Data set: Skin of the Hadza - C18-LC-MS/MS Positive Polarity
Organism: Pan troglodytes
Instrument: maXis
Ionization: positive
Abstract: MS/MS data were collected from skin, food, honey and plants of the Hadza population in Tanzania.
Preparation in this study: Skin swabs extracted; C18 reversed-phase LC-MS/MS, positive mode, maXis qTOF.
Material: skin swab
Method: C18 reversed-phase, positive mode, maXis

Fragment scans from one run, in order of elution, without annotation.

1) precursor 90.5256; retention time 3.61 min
(79.019 41%)
(80.019 20%)
(87.946 17%)
(88.024 100%)

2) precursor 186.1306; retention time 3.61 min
(83.050 24%)
(93.036 13%)
(99.064 13%)
(111.084 17%)
(118.076 15%)
(119.978 17%)
(125.981 14%)
(127.098 21%)
(128.095 18%)
(140.002 12%)
(143.995 40%)
(145.105 28%)
(146.034 13%)
(151.113 22%)
(161.972 14%)
(162.010 27%)
(162.897 14%)
(163.115 100%)
(164.119 17%)
(181.127 24%)
(181.947 16%)
(186.131 55%)

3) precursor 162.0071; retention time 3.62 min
(93.034 45%)
(103.950 76%)
(116.966 32%)
(122.972 12%)
(132.077 51%)
(133.994 47%)
(137.984 16%)
(138.990 32%)
(139.983 100%)
(140.056 52%)
(142.834 27%)
(151.062 46%)
(160.070 56%)
(162.009 59%)

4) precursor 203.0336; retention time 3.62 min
(97.992 46%)
(121.063 15%)
(121.085 21%)
(121.100 18%)
(122.947 19%)
(130.085 15%)
(143.996 64%)
(144.990 27%)
(159.053 33%)
(161.019 15%)
(162.009 100%)
(163.001 47%)
(165.007 36%)
(178.993 18%)
(180.023 32%)
(186.047 25%)
(193.012 3%)
(193.090 21%)
(196.957 27%)
(200.097 35%)

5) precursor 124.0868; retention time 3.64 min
(79.020 44%)
(88.024 57%)
(113.037 40%)
(118.039 42%)
(124.089 100%)

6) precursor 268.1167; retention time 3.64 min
(91.058 18%)
(98.981 39%)
(155.991 25%)
(172.096 37%)
(172.993 13%)
(182.984 35%)
(186.107 100%)
(187.122 50%)
(194.939 52%)
(197.159 37%)
(208.112 24%)
(210.136 45%)
(212.101 24%)
(223.110 28%)
(226.972 42%)
(227.056 19%)
(244.118 45%)
(244.904 27%)
(251.088 22%)
(253.118 15%)
(255.105 18%)
(268.116 42%)

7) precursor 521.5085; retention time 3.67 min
(102.089 32%)
(211.985 24%)
(236.105 30%)
(282.931 24%)
(302.957 25%)
(320.924 29%)
(330.807 27%)
(342.911 33%)
(365.030 28%)
(371.765 34%)
(417.782 25%)
(428.085 24%)
(433.963 23%)
(452.061 24%)
(461.562 25%)
(480.486 33%)
(481.271 29%)
(498.489 100%)
(499.018 24%)
(502.787 24%)
(510.011 26%)
(517.855 27%)

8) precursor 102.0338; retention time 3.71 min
(79.018 92%)
(83.038 24%)
(84.962 27%)
(86.036 11%)
(88.023 100%)
(88.125 6%)
(89.011 37%)
(91.024 27%)
(97.026 68%)

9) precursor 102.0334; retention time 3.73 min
(79.021 55%)
(84.957 37%)
(88.025 100%)
(89.034 15%)
(97.031 46%)
(100.029 52%)

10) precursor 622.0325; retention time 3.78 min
(194.061 24%)
(240.078 17%)
(303.190 19%)
(371.812 26%)
(379.855 18%)
(388.107 18%)
(429.729 16%)
(429.984 17%)
(451.039 17%)
(455.974 24%)
(456.107 25%)
(485.284 17%)
(492.392 20%)
(498.229 23%)
(506.410 16%)
(523.254 18%)
(523.781 17%)
(540.002 19%)
(556.047 18%)
(574.090 18%)
(600.945 20%)
(622.029 100%)

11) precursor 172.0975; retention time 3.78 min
(84.956 33%)
(87.045 43%)
(118.046 37%)
(120.029 22%)
(125.984 22%)
(129.981 39%)
(130.015 49%)
(132.004 43%)
(132.960 23%)
(140.073 56%)
(149.937 40%)
(150.015 100%)
(151.071 20%)
(153.097 47%)
(172.100 69%)

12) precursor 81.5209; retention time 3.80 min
(79.018 100%)

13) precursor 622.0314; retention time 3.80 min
(114.092 38%)
(181.098 34%)
(188.002 31%)
(254.924 32%)
(263.038 50%)
(296.994 28%)
(309.957 29%)
(330.024 30%)
(348.326 44%)
(349.188 43%)
(441.990 30%)
(442.483 38%)
(455.993 28%)
(498.486 45%)
(507.430 29%)
(513.112 44%)
(521.404 38%)
(522.535 46%)
(540.011 28%)
(573.143 40%)
(586.798 30%)
(622.026 100%)

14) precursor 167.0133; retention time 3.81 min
(82.980 31%)
(84.960 31%)
(105.960 7%)
(108.940 32%)
(109.025 14%)
(121.973 21%)
(124.087 100%)
(125.088 28%)
(125.985 53%)
(131.069 21%)
(139.978 15%)
(140.037 19%)
(143.998 43%)
(144.959 20%)
(149.086 26%)
(149.966 28%)
(149.986 33%)
(150.959 26%)
(151.096 37%)
(155.991 45%)
(162.006 19%)

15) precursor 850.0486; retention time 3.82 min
(77.951 23%)
(245.936 24%)
(250.909 26%)
(255.102 24%)
(337.418 24%)
(339.921 28%)
(555.784 26%)
(602.818 29%)
(659.393 29%)
(662.864 33%)
(675.989 43%)
(693.979 41%)
(699.074 28%)
(702.216 26%)
(715.891 23%)
(750.608 47%)
(759.611 22%)
(808.012 57%)
(808.082 39%)
(809.013 23%)
(811.913 24%)
(850.041 100%)

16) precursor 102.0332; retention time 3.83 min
(79.017 87%)
(80.018 20%)
(80.034 13%)
(80.915 14%)
(84.962 23%)
(84.978 7%)
(88.023 100%)
(88.071 4%)
(90.969 4%)
(91.026 19%)
(91.929 9%)
(94.009 3%)
(97.026 38%)
(98.989 9%)
(99.907 7%)
(100.036 14%)

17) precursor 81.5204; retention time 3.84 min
(79.020 100%)
(79.220 13%)
(79.753 10%)

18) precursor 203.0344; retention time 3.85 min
(101.061 43%)
(125.033 28%)
(130.085 39%)
(143.994 35%)
(144.106 59%)
(159.982 62%)
(162.011 100%)
(180.016 49%)
(185.017 42%)
(194.989 63%)

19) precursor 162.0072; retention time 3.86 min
(83.971 31%)
(84.960 29%)
(95.098 31%)
(101.954 14%)
(103.118 9%)
(121.975 26%)
(127.975 20%)
(128.056 17%)
(131.055 9%)
(137.986 23%)
(138.997 45%)
(139.981 100%)
(140.028 27%)
(142.020 10%)
(144.000 23%)
(145.033 28%)
(145.079 32%)
(149.067 12%)
(150.181 3%)
(152.080 27%)
(160.110 3%)

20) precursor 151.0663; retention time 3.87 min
(105.051 67%)
(108.938 47%)
(108.952 78%)
(117.007 49%)
(118.877 25%)
(127.012 47%)
(128.023 80%)
(128.052 78%)
(131.048 64%)
(132.005 67%)
(132.958 39%)
(137.055 70%)
(140.050 100%)
(146.029 63%)

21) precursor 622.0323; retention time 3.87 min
(215.000 64%)
(227.005 49%)
(246.981 46%)
(269.942 44%)
(329.294 55%)
(344.928 53%)
(404.020 45%)
(412.148 57%)
(420.240 51%)
(435.335 59%)
(445.759 67%)
(471.262 52%)
(485.144 46%)
(491.025 60%)
(519.993 49%)
(523.981 58%)
(530.395 54%)
(534.013 51%)
(561.964 51%)
(597.091 52%)
(602.481 54%)
(622.026 100%)

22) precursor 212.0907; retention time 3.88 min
(82.077 58%)
(97.987 44%)
(99.929 38%)
(125.989 60%)
(130.085 100%)
(143.994 48%)
(160.997 36%)
(162.005 44%)
(169.970 43%)
(176.969 33%)
(186.114 46%)
(186.986 56%)
(193.114 57%)
(195.125 52%)
(202.099 56%)
(212.087 81%)

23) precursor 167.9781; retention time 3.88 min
(84.960 70%)
(97.989 31%)
(98.954 36%)
(102.965 20%)
(107.956 28%)
(113.958 33%)
(125.093 23%)
(125.984 19%)
(128.009 36%)
(139.978 31%)
(141.982 27%)
(143.997 31%)
(146.960 30%)
(150.978 29%)
(167.977 100%)

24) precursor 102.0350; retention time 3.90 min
(79.020 100%)
(80.021 26%)
(88.011 18%)
(88.024 70%)
(88.063 4%)
(88.076 5%)
(89.021 15%)
(90.875 6%)
(91.022 17%)
(97.029 84%)
(100.031 19%)
(102.037 25%)

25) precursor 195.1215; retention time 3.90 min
(97.991 35%)
(101.029 63%)
(119.952 29%)
(130.973 46%)
(136.073 100%)
(136.094 50%)
(153.937 26%)
(157.996 4%)
(159.113 37%)
(170.983 79%)
(171.986 33%)
(172.004 36%)
(177.089 32%)
(195.118 34%)

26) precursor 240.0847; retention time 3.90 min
(89.060 36%)
(98.985 35%)
(112.075 57%)
(133.100 39%)
(135.080 54%)
(136.989 26%)
(149.011 48%)
(149.096 49%)
(159.982 40%)
(172.105 50%)
(176.957 54%)
(179.998 52%)
(195.123 21%)
(205.072 51%)
(216.049 25%)
(216.997 100%)
(234.060 16%)
(238.139 43%)

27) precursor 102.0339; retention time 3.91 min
(76.110 5%)
(79.017 51%)
(84.960 11%)
(87.994 9%)
(88.024 100%)
(89.027 7%)
(89.916 3%)
(90.020 7%)
(91.011 12%)
(91.028 2%)
(93.936 4%)
(97.029 34%)

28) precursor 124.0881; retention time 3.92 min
(79.019 65%)
(100.031 43%)
(124.089 100%)

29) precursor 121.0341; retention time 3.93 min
(79.017 37%)
(81.945 69%)
(88.022 86%)
(97.032 100%)
(98.021 57%)
(106.032 44%)
(107.911 22%)
(111.042 52%)

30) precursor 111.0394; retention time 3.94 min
(87.002 53%)
(88.023 92%)
(88.084 4%)
(97.028 100%)
(99.014 43%)
(99.027 57%)
(99.877 23%)

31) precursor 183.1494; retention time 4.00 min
(97.969 100%)
(101.067 33%)
(110.071 4%)
(113.964 96%)
(116.970 31%)
(124.038 26%)
(139.961 40%)
(141.959 50%)
(143.996 31%)
(155.073 24%)
(156.138 48%)
(159.969 73%)
(162.011 28%)
(167.023 28%)
(169.007 33%)
(170.891 7%)
(172.000 51%)
(173.063 36%)
(177.975 48%)

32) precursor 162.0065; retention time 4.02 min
(110.042 35%)
(115.058 35%)
(115.861 16%)
(119.046 61%)
(121.969 29%)
(126.999 34%)
(137.050 44%)
(139.982 70%)
(140.027 21%)
(140.065 27%)
(141.878 30%)
(141.923 13%)
(143.995 100%)
(145.112 8%)
(146.194 26%)
(149.059 23%)
(151.037 47%)
(151.066 36%)
(154.042 35%)
(162.005 28%)

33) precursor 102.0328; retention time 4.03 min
(75.914 12%)
(79.017 43%)
(81.065 14%)
(84.959 14%)
(88.001 9%)
(88.023 100%)
(88.051 13%)
(88.079 12%)
(88.119 9%)
(89.028 15%)
(97.032 24%)
(100.040 21%)

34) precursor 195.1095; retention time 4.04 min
(84.960 44%)
(94.074 34%)
(97.990 29%)
(99.054 46%)
(126.951 42%)
(136.075 100%)
(137.971 30%)
(139.073 41%)
(142.980 41%)
(152.958 42%)
(154.076 40%)
(154.961 28%)
(162.997 28%)
(170.940 27%)
(176.052 39%)
(176.958 29%)
(189.158 4%)

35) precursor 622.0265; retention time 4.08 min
(97.994 28%)
(199.119 39%)
(200.997 32%)
(223.944 31%)
(226.995 28%)
(229.931 33%)
(260.951 26%)
(303.981 31%)
(331.958 35%)
(359.247 28%)
(366.937 34%)
(389.441 37%)
(391.083 40%)
(437.979 30%)
(455.353 26%)
(461.094 33%)
(473.822 26%)
(476.006 30%)
(478.942 33%)
(481.469 33%)
(539.990 33%)
(622.023 100%)

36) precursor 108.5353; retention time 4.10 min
(86.031 100%)
(87.008 62%)
(88.023 75%)
(97.988 51%)
(98.012 81%)
(99.014 88%)

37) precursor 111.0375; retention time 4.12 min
(79.018 53%)
(87.003 100%)
(88.021 72%)
(89.015 58%)
(97.024 68%)
(99.012 60%)
(99.099 19%)
(111.041 38%)

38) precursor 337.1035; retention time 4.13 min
(142.026 17%)
(144.002 21%)
(151.102 33%)
(154.093 32%)
(199.042 34%)
(216.892 17%)
(217.989 21%)
(233.064 22%)
(235.957 19%)
(236.051 20%)
(254.037 22%)
(254.932 33%)
(275.085 23%)
(294.915 21%)
(298.017 23%)
(301.293 24%)
(319.280 27%)
(331.109 19%)
(331.203 27%)
(333.029 21%)
(334.922 19%)
(337.104 100%)

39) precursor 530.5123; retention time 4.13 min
(158.017 56%)
(238.941 57%)
(240.893 100%)
(273.955 52%)
(304.119 51%)
(313.088 75%)
(329.021 65%)
(336.919 61%)
(341.283 85%)
(343.892 75%)
(356.339 71%)
(395.474 72%)
(423.921 72%)
(430.509 65%)
(445.512 73%)
(490.312 61%)
(490.792 55%)
(496.216 57%)
(498.508 65%)
(504.166 61%)
(505.292 57%)
(513.823 71%)

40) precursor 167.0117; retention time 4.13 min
(80.945 24%)
(84.960 53%)
(103.981 59%)
(105.975 27%)
(114.844 10%)
(120.990 83%)
(124.087 94%)
(124.963 42%)
(125.985 94%)
(143.971 64%)
(143.998 100%)
(144.960 98%)
(151.016 51%)
(151.036 72%)
(158.984 51%)
(161.872 57%)
(162.008 73%)
(163.007 53%)

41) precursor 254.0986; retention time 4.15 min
(116.002 23%)
(129.063 32%)
(134.062 34%)
(135.961 27%)
(151.983 46%)
(152.970 31%)
(158.027 26%)
(172.098 100%)
(176.004 31%)
(188.049 38%)
(194.065 29%)
(195.116 32%)
(201.005 31%)
(212.016 32%)
(214.979 24%)
(220.205 26%)
(230.996 64%)
(235.011 26%)
(237.952 24%)
(239.147 36%)
(243.939 28%)
(254.099 76%)

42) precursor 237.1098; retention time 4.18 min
(105.042 31%)
(123.116 22%)
(136.070 25%)
(140.999 44%)
(154.921 22%)
(163.076 21%)
(169.985 35%)
(171.981 26%)
(177.122 17%)
(193.146 19%)
(198.040 23%)
(204.141 17%)
(212.931 17%)
(215.002 30%)
(217.115 28%)
(219.175 100%)
(220.034 20%)
(220.175 32%)
(221.099 23%)
(221.179 25%)
(234.058 19%)
(237.109 44%)

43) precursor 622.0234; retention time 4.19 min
(186.116 27%)
(207.065 23%)
(228.931 16%)
(246.916 23%)
(257.120 30%)
(274.930 25%)
(280.900 16%)
(288.943 23%)
(301.076 19%)
(368.950 23%)
(369.990 28%)
(391.963 22%)
(398.251 20%)
(450.820 20%)
(465.960 18%)
(472.913 18%)
(476.009 24%)
(549.656 22%)
(557.473 18%)
(577.105 18%)
(603.033 29%)
(622.024 100%)

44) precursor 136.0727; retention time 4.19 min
(113.019 24%)
(129.991 7%)
(133.057 15%)
(136.072 100%)

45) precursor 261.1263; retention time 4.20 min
(97.991 27%)
(102.970 45%)
(143.993 43%)
(162.003 34%)
(178.997 23%)
(179.988 27%)
(195.961 32%)
(203.996 19%)
(214.061 35%)
(215.054 32%)
(217.024 28%)
(221.043 32%)
(221.999 29%)
(222.042 33%)
(232.070 30%)
(243.117 20%)
(261.126 100%)

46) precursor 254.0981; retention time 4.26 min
(87.047 22%)
(100.990 18%)
(114.961 13%)
(129.088 19%)
(133.099 22%)
(134.945 18%)
(147.089 21%)
(170.021 21%)
(172.094 100%)
(194.852 2%)
(197.045 14%)
(213.010 18%)
(222.141 13%)
(225.936 17%)
(232.028 21%)
(235.100 12%)
(236.911 16%)
(237.107 20%)
(239.129 16%)
(251.086 24%)
(254.096 48%)

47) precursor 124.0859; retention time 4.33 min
(82.024 23%)
(124.088 100%)

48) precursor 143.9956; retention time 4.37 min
(84.959 100%)
(85.007 5%)
(89.059 24%)
(98.057 20%)
(98.971 17%)
(102.966 25%)
(104.012 31%)
(119.067 29%)
(122.018 31%)
(122.037 44%)
(125.098 28%)
(125.983 32%)
(133.007 29%)
(133.023 25%)
(141.066 35%)
(143.995 59%)

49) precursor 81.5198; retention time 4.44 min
(75.010 100%)
(79.013 78%)

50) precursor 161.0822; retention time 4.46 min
(87.874 5%)
(97.967 52%)
(97.990 41%)
(132.037 66%)
(137.985 60%)
(139.977 41%)
(140.048 77%)
(143.995 100%)
(152.020 44%)

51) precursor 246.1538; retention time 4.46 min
(82.025 44%)
(83.026 44%)
(87.041 41%)
(104.881 4%)
(116.998 38%)
(148.053 34%)
(159.059 47%)
(159.137 6%)
(163.010 34%)
(164.792 16%)
(169.972 39%)
(186.960 48%)
(187.118 100%)
(187.202 7%)
(202.073 33%)
(204.926 45%)
(205.989 23%)
(206.014 24%)
(222.003 43%)
(231.151 30%)
(234.028 42%)
(236.006 38%)

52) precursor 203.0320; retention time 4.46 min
(84.958 23%)
(101.950 41%)
(102.972 54%)
(109.103 67%)
(130.064 51%)
(130.089 59%)
(131.086 32%)
(132.090 35%)
(143.995 40%)
(148.017 30%)
(156.995 54%)
(157.162 36%)
(160.996 60%)
(162.005 100%)
(179.991 52%)
(180.026 37%)
(180.835 22%)
(180.974 21%)
(184.012 98%)
(184.144 49%)
(185.111 50%)
(198.964 47%)

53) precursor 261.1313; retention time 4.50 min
(97.992 16%)
(143.998 11%)
(161.981 20%)
(168.073 24%)
(176.976 24%)
(184.080 20%)
(199.973 18%)
(206.992 19%)
(214.947 19%)
(215.928 20%)
(217.066 21%)
(220.037 27%)
(238.033 22%)
(239.034 19%)
(239.142 17%)
(240.016 10%)
(259.035 25%)
(261.128 100%)

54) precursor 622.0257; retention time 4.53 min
(116.002 22%)
(136.070 24%)
(185.948 20%)
(216.952 23%)
(229.919 21%)
(243.943 21%)
(244.941 22%)
(262.805 30%)
(353.165 22%)
(356.115 35%)
(370.821 22%)
(370.883 24%)
(376.891 28%)
(383.065 33%)
(486.334 28%)
(498.488 21%)
(505.544 25%)
(518.491 31%)
(550.153 27%)
(583.775 28%)
(605.997 25%)
(622.030 100%)

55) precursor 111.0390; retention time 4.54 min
(77.998 37%)
(87.004 38%)
(88.022 100%)
(89.886 42%)
(97.029 41%)
(97.988 21%)
(98.874 27%)
(99.011 32%)
(100.020 52%)
(102.851 12%)

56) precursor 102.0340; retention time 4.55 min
(79.017 55%)
(84.962 13%)
(87.975 14%)
(88.023 100%)
(97.025 29%)
(100.031 11%)

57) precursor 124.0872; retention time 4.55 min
(79.052 27%)
(100.032 30%)
(124.088 100%)

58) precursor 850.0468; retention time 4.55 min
(214.129 22%)
(233.916 24%)
(236.970 22%)
(250.171 27%)
(268.114 23%)
(329.983 25%)
(339.810 25%)
(449.974 21%)
(472.859 25%)
(543.956 21%)
(605.719 26%)
(634.937 29%)
(658.804 21%)
(676.077 26%)
(785.341 23%)
(795.217 29%)
(805.674 23%)
(808.000 100%)
(808.509 22%)
(809.059 33%)
(810.003 23%)
(850.044 56%)

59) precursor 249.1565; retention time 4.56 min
(114.094 32%)
(115.113 36%)
(136.074 100%)
(136.133 7%)
(147.046 32%)
(149.066 54%)
(158.992 26%)
(182.105 30%)
(190.045 41%)
(191.025 39%)
(197.011 27%)
(205.074 38%)
(208.979 24%)
(232.083 25%)
(245.963 33%)

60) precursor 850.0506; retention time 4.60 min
(136.075 28%)
(194.994 36%)
(250.175 38%)
(299.926 40%)
(359.945 30%)
(360.923 30%)
(394.058 32%)
(403.971 32%)
(408.885 40%)
(432.931 49%)
(509.796 33%)
(523.961 30%)
(527.745 30%)
(567.443 33%)
(568.888 32%)
(605.127 29%)
(685.841 30%)
(707.408 33%)
(771.822 32%)
(807.993 100%)
(809.011 57%)
(850.041 29%)
